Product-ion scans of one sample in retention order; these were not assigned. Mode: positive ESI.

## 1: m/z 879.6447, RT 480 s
ion 114.0884: 4
ion 231.1618: 4
ion 303.2472: 4
ion 488.2801: 4
ion 537.1465: 4
ion 555.6676: 4
ion 563.5458: 4
ion 601.3868: 4
ion 617.8805: 4
ion 791.5633: 4
ion 835.3696: 4
ion 877.5189: 6
ion 877.6158: 5
ion 879.6426: 100

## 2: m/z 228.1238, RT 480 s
ion 200.9658: 13
ion 228.1207: 100

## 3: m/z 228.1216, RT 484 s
ion 200.9722: 10
ion 223.9868: 11
ion 228.1217: 100

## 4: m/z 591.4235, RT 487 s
ion 102.0696: 2
ion 173.1346: 2
ion 192.0249: 2
ion 197.1107: 4
ion 217.1455: 2
ion 255.1318: 2
ion 255.8129: 2
ion 300.1992: 2
ion 520.3843: 2
ion 545.3937: 2
ion 572.0336: 2
ion 589.4595: 3
ion 589.4831: 3
ion 591.4275: 100

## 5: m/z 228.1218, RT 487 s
ion 227.0955: 13
ion 228.1208: 100

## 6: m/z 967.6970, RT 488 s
ion 133.0887: 4
ion 175.1377: 4
ion 299.0692: 3
ion 335.9567: 3
ion 341.0270: 4
ion 361.0364: 3
ion 399.7585: 4
ion 403.3194: 3
ion 470.9570: 4
ion 547.3224: 3
ion 729.5065: 3
ion 907.8540: 4
ion 965.7253: 4
ion 967.6984: 100

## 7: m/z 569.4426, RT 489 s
ion 127.1480: 7
ion 193.1246: 16
ion 228.1233: 13
ion 228.1577: 8
ion 233.2286: 6
ion 261.2201: 100
ion 262.2264: 23
ion 319.2627: 18
ion 320.2675: 18
ion 327.9008: 7
ion 377.3154: 8
ion 448.9873: 7
ion 531.5226: 7
ion 569.4352: 45

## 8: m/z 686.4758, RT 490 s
ion 89.0572: 68
ion 115.0805: 58
ion 133.0896: 91
ion 177.1131: 100
ion 265.1738: 43
ion 336.2546: 39
ion 363.7342: 42
ion 422.2618: 40
ion 494.3076: 66
ion 511.3232: 44
ion 555.9979: 40
ion 675.4735: 40
ion 683.4954: 53
ion 684.4997: 38

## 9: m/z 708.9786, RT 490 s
ion 133.0826: 46
ion 177.1154: 49
ion 214.0300: 38
ion 265.1678: 41
ion 285.2825: 45
ion 295.7090: 38
ion 315.7413: 53
ion 326.2578: 37
ion 387.2169: 43
ion 485.7400: 40
ion 617.1617: 42
ion 706.0020: 43
ion 706.9630: 75
ion 707.4685: 100

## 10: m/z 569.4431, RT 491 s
ion 163.1156: 12
ion 175.1130: 8
ion 191.1435: 7
ion 205.1447: 6
ion 259.2090: 7
ion 261.2209: 100
ion 262.2217: 21
ion 291.2194: 7
ion 309.1974: 7
ion 319.2667: 39
ion 320.2726: 8
ion 377.3109: 7
ion 567.6212: 9
ion 569.4359: 43

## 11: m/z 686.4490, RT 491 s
ion 124.0751: 9
ion 199.1200: 7
ion 232.1210: 7
ion 233.1790: 9
ion 239.0956: 7
ion 289.1669: 7
ion 291.2128: 13
ion 325.2545: 8
ion 356.2990: 7
ion 377.2248: 7
ion 675.9717: 8
ion 683.9717: 18
ion 684.5743: 12
ion 686.4481: 100

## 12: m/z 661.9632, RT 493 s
ion 133.0870: 89
ion 177.1175: 41
ion 179.1266: 36
ion 228.1214: 100
ion 404.9697: 47
ion 425.3128: 40
ion 459.3019: 40
ion 485.3592: 42
ion 486.2919: 37
ion 570.3362: 38
ion 603.3029: 50
ion 646.2745: 37
ion 652.8729: 37
ion 659.9928: 46

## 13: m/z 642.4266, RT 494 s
ion 133.0862: 4
ion 137.0095: 6
ion 177.1147: 9
ion 191.1468: 5
ion 221.1416: 5
ion 228.1245: 5
ion 237.1643: 6
ion 309.1963: 7
ion 325.2036: 4
ion 391.3123: 5
ion 515.7795: 5
ion 639.9488: 15
ion 640.4433: 7
ion 642.4203: 100

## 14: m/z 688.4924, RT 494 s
ion 115.0759: 100
ion 117.0610: 68
ion 117.0905: 62
ion 163.1356: 68
ion 175.1344: 76
ion 185.1900: 65
ion 229.2188: 70
ion 250.9404: 82
ion 483.3656: 61
ion 487.3282: 82
ion 559.4036: 66
ion 604.3956: 61
ion 684.4583: 60
ion 686.9398: 66

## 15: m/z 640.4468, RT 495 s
ion 99.0802: 38
ion 201.1527: 35
ion 219.1618: 42
ion 227.1941: 32
ion 228.1198: 31
ion 241.2180: 38
ion 413.2933: 30
ion 439.2777: 35
ion 439.3676: 32
ion 453.8162: 37
ion 558.3894: 44
ion 597.4675: 31
ion 638.6165: 33
ion 640.4511: 100

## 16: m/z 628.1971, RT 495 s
ion 223.0630: 28
ion 261.2248: 10
ion 267.0006: 13
ion 281.0540: 14
ion 299.0580: 10
ion 355.0709: 53
ion 356.0703: 10
ion 371.1016: 100
ion 372.0980: 26
ion 445.1165: 29
ion 447.1113: 9
ion 598.3975: 14
ion 598.8931: 10
ion 626.4288: 14

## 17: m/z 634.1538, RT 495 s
ion 103.0718: 15
ion 168.1148: 9
ion 222.1725: 13
ion 228.1163: 10
ion 250.0973: 10
ion 264.0939: 10
ion 358.0627: 14
ion 373.1031: 28
ion 375.0874: 21
ion 414.6906: 13
ion 431.1192: 11
ion 483.7845: 10
ion 631.4627: 24
ion 634.1468: 100

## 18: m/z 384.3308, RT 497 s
ion 178.9947: 35
ion 212.0296: 70
ion 326.3458: 79
ion 338.3382: 65
ion 339.3496: 100
ion 350.3729: 11

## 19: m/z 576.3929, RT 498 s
ion 110.0710: 64
ion 140.0676: 74
ion 177.1240: 64
ion 186.1198: 66
ion 228.1119: 86
ion 253.2725: 100
ion 280.2337: 66
ion 317.1987: 77
ion 342.7651: 72
ion 368.1352: 66
ion 486.3843: 94
ion 511.3928: 64
ion 537.8527: 67
ion 573.9110: 69

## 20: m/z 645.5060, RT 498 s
ion 87.0814: 71
ion 101.0654: 74
ion 121.0115: 72
ion 133.0862: 79
ion 142.9006: 76
ion 226.1546: 90
ion 262.2240: 86
ion 429.2750: 74
ion 471.0982: 64
ion 546.4038: 89
ion 603.4756: 70
ion 625.4578: 65
ion 627.4888: 92
ion 643.5851: 100

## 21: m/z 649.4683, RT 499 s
ion 81.0318: 2
ion 89.0608: 2
ion 175.1297: 1
ion 207.1267: 2
ion 228.1222: 2
ion 245.1533: 1
ion 271.1487: 2
ion 371.2485: 1
ion 532.3740: 1
ion 563.3536: 4
ion 646.4949: 4
ion 647.4048: 1
ion 647.5002: 2
ion 649.4640: 100

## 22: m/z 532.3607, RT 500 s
ion 89.0535: 7
ion 89.0617: 7
ion 133.0862: 12
ion 177.1105: 18
ion 198.8570: 6
ion 206.0789: 6
ion 212.1455: 6
ion 294.9231: 6
ion 298.6794: 9
ion 395.2284: 7
ion 396.2317: 9
ion 521.3643: 11
ion 530.0920: 8
ion 532.3581: 100

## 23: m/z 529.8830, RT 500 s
ion 85.1015: 73
ion 89.0592: 86
ion 133.0719: 87
ion 177.1167: 100
ion 226.1057: 82
ion 228.1216: 80
ion 407.2856: 79
ion 421.2500: 79
ion 441.3698: 74
ion 446.9828: 98
ion 521.8868: 87
ion 522.3604: 97
ion 527.3843: 88
ion 529.8795: 91

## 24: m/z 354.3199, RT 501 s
ion 95.0158: 22
ion 107.9690: 18
ion 113.0812: 12
ion 117.9714: 16
ion 118.0330: 19
ion 203.1385: 15
ion 231.1253: 21
ion 248.8470: 14
ion 295.2834: 15
ion 313.3269: 16
ion 331.3001: 47
ion 332.3102: 15
ion 338.3369: 13
ion 354.3188: 100

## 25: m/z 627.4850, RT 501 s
ion 117.0932: 17
ion 250.2547: 9
ion 261.2210: 100
ion 261.2772: 10
ion 262.2192: 19
ion 301.2505: 14
ion 309.2082: 14
ion 319.2646: 40
ion 320.2630: 28
ion 358.0602: 9
ion 371.0963: 8
ion 377.3049: 17
ion 598.8862: 8
ion 627.4758: 30

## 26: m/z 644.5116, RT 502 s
ion 101.0994: 17
ion 193.1223: 14
ion 254.8248: 15
ion 261.2205: 100
ion 262.2267: 15
ion 319.2661: 31
ion 321.2064: 19
ion 391.3017: 14
ion 501.3537: 18
ion 627.4755: 43
ion 628.4759: 15
ion 641.4369: 19
ion 641.9160: 19
ion 644.5065: 64

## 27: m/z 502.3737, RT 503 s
ion 90.9798: 36
ion 117.0899: 100
ion 133.0882: 25
ion 149.0251: 28
ion 173.0825: 26
ion 210.0284: 30
ion 228.1179: 24
ion 233.1733: 24
ion 283.8564: 40
ion 285.2656: 24
ion 452.1816: 29
ion 475.2101: 20
ion 481.7975: 24
ion 502.3802: 22

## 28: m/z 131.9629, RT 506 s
ion 86.0951: 24
ion 91.0008: 24
ion 111.0207: 21
ion 112.0163: 50
ion 116.9706: 20
ion 121.9640: 100
ion 125.9536: 17
ion 131.9639: 43

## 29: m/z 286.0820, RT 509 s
ion 199.1724: 17
ion 213.7527: 3
ion 228.1211: 100
ion 229.2822: 3
ion 229.7834: 2
ion 230.8181: 5
ion 243.1152: 5
ion 245.0349: 6
ion 261.9132: 9
ion 284.3323: 8

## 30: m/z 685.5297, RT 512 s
ion 127.1477: 10
ion 177.1277: 7
ion 193.1243: 20
ion 194.1279: 8
ion 233.1860: 8
ion 261.2214: 100
ion 262.2271: 12
ion 309.2189: 10
ion 319.2625: 40
ion 320.2713: 11
ion 377.3098: 5
ion 493.3856: 6
ion 551.4198: 9
ion 685.5234: 21

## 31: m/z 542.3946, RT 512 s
ion 82.0357: 31
ion 115.1103: 100
ion 118.0923: 32
ion 173.1535: 63
ion 185.1313: 45
ion 228.1128: 35
ion 273.2216: 43
ion 310.2361: 34
ion 311.2254: 32
ion 371.2343: 38
ion 371.2633: 32
ion 372.2373: 48
ion 387.2629: 37
ion 485.3540: 34

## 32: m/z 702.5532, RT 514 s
ion 87.0462: 19
ion 87.0808: 13
ion 163.1416: 15
ion 177.1263: 31
ion 189.1167: 20
ion 261.2217: 100
ion 262.2118: 22
ion 285.2783: 13
ion 316.2974: 17
ion 368.2444: 17
ion 377.3006: 17
ion 582.8788: 15
ion 699.4814: 29
ion 700.4734: 14

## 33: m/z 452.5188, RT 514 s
ion 175.1297: 8
ion 200.2347: 7
ion 205.1400: 6
ion 213.2021: 6
ion 228.1202: 10
ion 256.9828: 7
ion 298.3465: 4
ion 350.3140: 5
ion 412.9841: 6
ion 452.5179: 100

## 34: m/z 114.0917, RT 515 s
ion 97.0662: 22
ion 97.9557: 5
ion 114.0913: 100

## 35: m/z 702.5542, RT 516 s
ion 115.0824: 37
ion 175.1353: 31
ion 228.1227: 58
ion 233.1785: 36
ion 261.2196: 54
ion 262.2204: 29
ion 271.1870: 38
ion 306.1481: 29
ion 333.3198: 30
ion 599.7224: 30
ion 621.4264: 36
ion 699.4615: 40
ion 699.9854: 56
ion 702.5542: 100

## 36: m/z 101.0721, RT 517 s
ion 100.1118: 4
ion 101.0715: 100
ion 101.1117: 14

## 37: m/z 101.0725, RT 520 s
ion 100.0771: 33
ion 100.8711: 6
ion 101.0713: 100

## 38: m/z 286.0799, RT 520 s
ion 80.9487: 12
ion 215.1171: 11
ion 224.2327: 6
ion 228.1206: 100
ion 230.0861: 6
ion 233.1839: 13
ion 243.1024: 10
ion 284.2853: 10

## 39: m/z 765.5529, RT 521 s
ion 175.1369: 1
ion 228.1236: 1
ion 233.1727: 1
ion 572.4092: 1
ion 679.4424: 2
ion 680.4476: 2
ion 708.9801: 1
ion 761.5728: 3
ion 762.5866: 3
ion 763.3819: 1
ion 763.5197: 1
ion 763.5797: 1
ion 764.0244: 1
ion 765.5461: 100

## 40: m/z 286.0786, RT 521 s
ion 228.1210: 100
ion 229.1153: 14
ion 265.2484: 15
ion 284.1296: 14
ion 284.3339: 16

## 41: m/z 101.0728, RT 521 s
ion 100.0548: 24
ion 100.1108: 21
ion 101.0707: 100
ion 101.1098: 26

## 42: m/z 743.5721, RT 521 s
ion 115.0776: 10
ion 127.1512: 20
ion 191.9908: 8
ion 193.1217: 14
ion 233.1774: 12
ion 261.2216: 100
ion 303.2669: 10
ion 309.2070: 23
ion 319.2653: 21
ion 320.2650: 13
ion 377.3055: 13
ion 413.2736: 8
ion 493.3947: 22
ion 551.4371: 8

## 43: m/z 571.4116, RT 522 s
ion 81.0335: 52
ion 115.1107: 100
ion 117.0907: 74
ion 173.1537: 100
ion 175.1351: 30
ion 186.1252: 28
ion 214.1582: 53
ion 217.1774: 31
ion 231.1932: 71
ion 233.1721: 33
ion 289.2362: 31
ion 311.2097: 44
ion 347.2733: 26
ion 371.2374: 32

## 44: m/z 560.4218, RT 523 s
ion 115.1130: 31
ion 116.1167: 26
ion 117.0922: 100
ion 124.0882: 20
ion 159.1381: 26
ion 173.1467: 32
ion 175.1351: 74
ion 181.0519: 18
ion 228.1204: 20
ion 233.1750: 72
ion 237.1056: 31
ion 291.2109: 21
ion 349.2839: 24
ion 391.3561: 18

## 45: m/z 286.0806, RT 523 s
ion 162.0975: 13
ion 211.7513: 4
ion 228.1221: 100
ion 229.1274: 8
ion 239.1712: 15
ion 284.2957: 10

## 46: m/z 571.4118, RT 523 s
ion 81.0309: 54
ion 115.1132: 60
ion 117.0918: 47
ion 173.1542: 100
ion 174.1532: 27
ion 175.1330: 61
ion 214.1558: 56
ion 228.1152: 41
ion 231.1975: 53
ion 233.1744: 44
ion 272.2024: 45
ion 301.2147: 24
ion 347.2852: 26
ion 369.2581: 26

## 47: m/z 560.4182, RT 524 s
ion 115.1116: 76
ion 116.1171: 26
ion 117.0937: 100
ion 173.1536: 49
ion 174.1565: 15
ion 175.1334: 54
ion 216.0364: 14
ion 233.1817: 27
ion 234.1440: 23
ion 289.1699: 14
ion 289.2005: 17
ion 291.2135: 17
ion 519.3820: 14
ion 541.3987: 20

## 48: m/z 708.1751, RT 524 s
ion 81.0299: 34
ion 115.0755: 40
ion 129.0529: 35
ion 183.0121: 37
ion 223.0648: 39
ion 228.1131: 52
ion 281.0577: 39
ion 299.0634: 37
ion 371.1006: 41
ion 503.0439: 34
ion 705.5004: 39
ion 706.4758: 46
ion 706.5254: 35
ion 708.1663: 100

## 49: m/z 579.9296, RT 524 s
ion 106.9712: 27
ion 115.1119: 52
ion 118.1003: 27
ion 173.1529: 100
ion 243.1743: 58
ion 244.1830: 54
ion 266.0170: 26
ion 302.9898: 36
ion 365.9388: 32
ion 447.2845: 36
ion 536.5744: 27
ion 540.1155: 28
ion 543.5450: 31
ion 577.3998: 32

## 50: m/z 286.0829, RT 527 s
ion 80.9480: 29
ion 186.1068: 8
ion 228.1196: 100
ion 228.2176: 3
ion 229.1282: 12
ion 230.9445: 3
ion 258.2729: 3
ion 284.3056: 16

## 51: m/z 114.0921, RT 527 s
ion 95.4866: 5
ion 114.0958: 100

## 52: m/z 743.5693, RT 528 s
ion 117.0915: 67
ion 175.1311: 56
ion 180.8901: 32
ion 228.1185: 100
ion 233.1741: 42
ion 261.2248: 94
ion 262.2230: 26
ion 319.2598: 39
ion 320.2628: 28
ion 325.0817: 34
ion 351.7530: 33
ion 509.2886: 34
ion 560.4467: 29
ion 743.5796: 62

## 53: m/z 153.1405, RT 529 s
ion 107.0885: 14
ion 153.1393: 100

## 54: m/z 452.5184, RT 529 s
ion 188.1719: 5
ion 205.1446: 5
ion 214.2446: 3
ion 219.0277: 6
ion 226.2503: 7
ion 227.1283: 12
ion 228.1184: 32
ion 228.9688: 3
ion 270.3058: 11
ion 286.0748: 8
ion 314.1292: 6
ion 354.0065: 6
ion 381.3264: 6
ion 452.5167: 100

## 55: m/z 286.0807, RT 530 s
ion 80.9512: 12
ion 177.0911: 12
ion 203.1008: 13
ion 228.1212: 100
ion 229.1403: 4
ion 260.1640: 14
ion 268.1196: 7

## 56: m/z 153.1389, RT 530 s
ion 137.6965: 4
ion 153.1406: 100

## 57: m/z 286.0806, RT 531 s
ion 215.8863: 7
ion 228.1199: 100
ion 228.1472: 15
ion 228.9260: 6
ion 229.1234: 11
ion 230.8080: 5
ion 284.1779: 11

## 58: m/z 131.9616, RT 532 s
ion 121.9663: 100
ion 131.9630: 22

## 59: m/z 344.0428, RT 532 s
ion 149.1302: 9
ion 228.1184: 100
ion 229.1214: 7
ion 302.0285: 12
ion 310.2647: 2
ion 341.3603: 7
ion 342.3650: 6

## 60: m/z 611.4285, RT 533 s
ion 115.1120: 2
ion 117.0899: 4
ion 173.1520: 4
ion 229.1211: 2
ion 243.1773: 3
ion 272.1944: 2
ion 371.2365: 2
ion 491.4435: 2
ion 565.5571: 2
ion 601.4230: 3
ion 608.9113: 2
ion 608.9455: 2
ion 609.4528: 2
ion 611.4210: 100

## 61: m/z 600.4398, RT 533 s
ion 81.0306: 52
ion 101.0969: 35
ion 115.1117: 43
ion 117.0914: 34
ion 173.1527: 100
ion 228.1203: 40
ion 231.1911: 17
ion 233.1804: 39
ion 249.2033: 18
ion 269.7236: 17
ion 347.2774: 16
ion 427.2981: 16
ion 429.2707: 17
ion 543.3826: 18

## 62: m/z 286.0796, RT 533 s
ion 82.9455: 11
ion 100.0738: 12
ion 174.8642: 11
ion 228.1215: 100
ion 246.0958: 12
ion 284.1421: 5

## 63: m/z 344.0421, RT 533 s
ion 151.1495: 11
ion 183.0853: 11
ion 207.1765: 3
ion 220.0843: 11
ion 228.1194: 100
ion 229.1260: 10
ion 325.2497: 10
ion 342.2629: 7

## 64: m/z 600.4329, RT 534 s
ion 81.0333: 29
ion 115.1126: 59
ion 116.1134: 46
ion 117.0891: 44
ion 124.0871: 20
ion 173.1536: 100
ion 210.9925: 27
ion 214.1541: 54
ion 228.1236: 39
ion 231.1956: 37
ion 272.1939: 23
ion 311.2214: 20
ion 347.2852: 27
ion 543.3810: 27

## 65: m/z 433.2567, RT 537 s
ion 149.0238: 9
ion 178.9691: 14
ion 185.0774: 11
ion 195.0010: 15
ion 206.1353: 13
ion 228.1190: 100
ion 229.0270: 6
ion 229.1225: 17
ion 255.0818: 16
ion 273.9050: 4
ion 354.1963: 7
ion 372.2592: 11
ion 431.3411: 13

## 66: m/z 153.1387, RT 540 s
ion 110.0714: 2
ion 112.0888: 10
ion 153.1413: 100

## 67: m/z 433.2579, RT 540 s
ion 98.9840: 53
ion 211.1108: 19
ion 211.1580: 18
ion 228.1242: 100
ion 229.1216: 22
ion 230.9827: 15
ion 265.0844: 10
ion 315.1985: 20
ion 367.2776: 7
ion 433.2573: 11

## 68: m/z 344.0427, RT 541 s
ion 124.0860: 14
ion 212.0895: 17
ion 217.8100: 3
ion 225.1468: 14
ion 228.1178: 100
ion 229.1151: 14
ion 308.0275: 11
ion 315.1022: 9
ion 327.2139: 16

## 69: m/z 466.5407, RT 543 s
ion 169.0569: 88
ion 200.0397: 100
ion 226.1387: 54
ion 228.1199: 84
ion 259.8672: 96
ion 359.1636: 35
ion 367.7827: 19
ion 433.3444: 68
ion 447.4312: 86
ion 464.5275: 40

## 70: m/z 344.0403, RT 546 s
ion 228.1232: 100
ion 259.1221: 14
ion 269.1542: 8
ion 284.1235: 9
ion 284.2546: 5
ion 342.1572: 15
ion 344.0440: 14

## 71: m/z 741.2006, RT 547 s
ion 221.0872: 27
ion 239.0934: 38
ion 266.9959: 22
ion 281.0497: 90
ion 299.0614: 100
ion 300.0647: 45
ion 301.0594: 22
ion 341.0154: 35
ion 355.0695: 41
ion 359.0256: 26
ion 415.0290: 34
ion 429.0931: 70
ion 503.1077: 89
ion 504.1096: 26

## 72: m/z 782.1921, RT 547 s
ion 267.9996: 7
ion 301.0652: 8
ion 356.0721: 15
ion 357.0670: 10
ion 358.0790: 9
ion 371.0938: 7
ion 372.1049: 11
ion 372.2432: 8
ion 373.0984: 12
ion 374.1069: 12
ion 430.0955: 8
ion 447.1209: 16
ion 448.1301: 9
ion 782.1868: 100

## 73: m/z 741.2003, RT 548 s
ion 239.0952: 60
ion 267.0000: 64
ion 281.0490: 93
ion 299.0609: 56
ion 300.0639: 46
ion 301.0576: 38
ion 326.9585: 48
ion 341.0221: 43
ion 357.0695: 35
ion 415.0382: 51
ion 429.0882: 71
ion 503.1074: 100
ion 504.1045: 68
ion 590.4034: 32

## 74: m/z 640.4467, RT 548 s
ion 173.1510: 10
ion 197.0191: 4
ion 273.2669: 3
ion 291.2422: 4
ion 347.2748: 3
ion 405.3302: 4
ion 429.3102: 3
ion 472.6529: 3
ion 539.0155: 4
ion 625.5078: 3
ion 629.9463: 4
ion 637.9481: 3
ion 638.4754: 5
ion 640.4432: 100

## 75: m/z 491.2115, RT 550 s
ion 124.0899: 23
ion 126.0886: 20
ion 139.1476: 30
ion 228.1211: 100
ion 286.0841: 56
ion 286.1381: 29
ion 288.0853: 30
ion 288.1125: 17
ion 308.7987: 19
ion 322.9541: 21
ion 367.2491: 20
ion 432.4283: 17
ion 433.3029: 25
ion 489.3329: 17

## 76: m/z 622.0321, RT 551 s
ion 217.1215: 7
ion 227.9264: 8
ion 229.1234: 8
ion 249.9103: 7
ion 254.9110: 7
ion 269.9369: 10
ion 274.9392: 10
ion 288.9300: 8
ion 331.9597: 7
ion 333.9627: 7
ion 413.2446: 8
ion 559.5034: 7
ion 620.4229: 10
ion 622.0294: 100

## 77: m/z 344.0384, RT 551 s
ion 199.8837: 13
ion 228.1204: 100
ion 232.2352: 3
ion 240.2259: 6
ion 269.1563: 12
ion 270.8970: 3
ion 272.1507: 8
ion 306.2802: 4
ion 342.2776: 9

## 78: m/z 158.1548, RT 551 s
ion 102.0954: 17
ion 158.1546: 100

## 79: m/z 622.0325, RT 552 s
ion 217.1001: 13
ion 227.1998: 21
ion 248.9264: 16
ion 265.9560: 12
ion 274.9950: 11
ion 292.9288: 11
ion 305.2658: 12
ion 311.9427: 10
ion 311.9984: 11
ion 415.9766: 14
ion 477.9837: 12
ion 539.9573: 11
ion 606.2582: 12
ion 622.0298: 100

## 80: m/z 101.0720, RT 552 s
ion 101.0720: 100

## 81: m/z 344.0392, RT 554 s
ion 217.1604: 19
ion 226.1166: 13
ion 228.1237: 100
ion 229.1194: 11

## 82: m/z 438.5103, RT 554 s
ion 101.0734: 17
ion 120.0419: 3
ion 182.1111: 9
ion 228.1237: 24
ion 228.7481: 3
ion 358.0211: 11
ion 403.2067: 10
ion 416.9759: 9
ion 436.4194: 2
ion 438.5039: 100

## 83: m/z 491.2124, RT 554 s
ion 149.0248: 17
ion 167.0291: 21
ion 186.0330: 16
ion 228.1225: 100
ion 229.1188: 24
ion 236.7827: 17
ion 256.2681: 18
ion 259.2455: 27
ion 286.0825: 80
ion 287.0836: 18
ion 413.3328: 17
ion 422.3875: 16
ion 447.4005: 25
ion 488.3623: 20

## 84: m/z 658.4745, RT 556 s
ion 81.0341: 23
ion 115.1116: 35
ion 117.0905: 26
ion 173.1538: 100
ion 174.1408: 16
ion 175.1366: 12
ion 214.1541: 23
ion 228.1224: 50
ion 229.1210: 16
ion 232.1983: 22
ion 243.1813: 15
ion 272.1909: 12
ion 289.2415: 15
ion 445.3134: 16

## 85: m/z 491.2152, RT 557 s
ion 156.9992: 42
ion 165.0504: 77
ion 228.1194: 100
ion 229.1267: 67
ion 242.2884: 36
ion 267.2725: 98
ion 286.0713: 83
ion 288.0771: 99
ion 298.9797: 52
ion 325.0551: 42
ion 332.9715: 46
ion 429.7737: 75
ion 488.4895: 59
ion 489.3897: 59

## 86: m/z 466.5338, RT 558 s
ion 145.0676: 100
ion 172.1327: 75
ion 225.8708: 72
ion 228.1141: 41
ion 258.9502: 72
ion 263.0577: 68
ion 299.0536: 44
ion 299.3535: 45
ion 304.9248: 66
ion 306.7781: 48
ion 393.9439: 45
ion 462.9138: 44
ion 463.6624: 40
ion 464.5063: 60

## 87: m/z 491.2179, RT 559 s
ion 80.9477: 15
ion 228.0846: 19
ion 228.1242: 74
ion 229.1240: 13
ion 268.2743: 18
ion 286.0789: 100
ion 288.0762: 35
ion 288.1325: 21
ion 365.2518: 35
ion 384.9460: 14
ion 447.3497: 13
ion 448.3684: 17
ion 488.0530: 14
ion 489.3525: 18

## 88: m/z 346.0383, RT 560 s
ion 140.0693: 15
ion 218.0132: 23
ion 223.8584: 17
ion 228.1222: 100
ion 228.1672: 29
ion 230.0992: 9
ion 338.6778: 6

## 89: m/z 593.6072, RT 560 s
ion 117.0890: 9
ion 216.0746: 8
ion 228.1221: 19
ion 241.2498: 9
ion 309.3226: 25
ion 310.3084: 100
ion 311.3193: 24
ion 327.3285: 17
ion 327.3472: 21
ion 328.3476: 13
ion 513.6911: 7
ion 548.0287: 8
ion 591.0617: 8
ion 593.6023: 60

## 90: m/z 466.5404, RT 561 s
ion 101.0767: 100
ion 145.0980: 88
ion 206.1434: 39
ion 214.2542: 48
ion 299.3527: 39
ion 303.0905: 52
ion 308.0955: 47
ion 314.7755: 46
ion 347.2072: 29
ion 385.8178: 32
ion 389.9253: 36
ion 409.1355: 60
ion 464.2604: 81
ion 464.3156: 79

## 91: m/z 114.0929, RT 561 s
ion 96.0818: 15
ion 114.0936: 100

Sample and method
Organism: Homo sapiens
Mass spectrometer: maXis
Preparation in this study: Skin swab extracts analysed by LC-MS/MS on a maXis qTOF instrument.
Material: skin swab extract
Project: skin swabs
MassIVE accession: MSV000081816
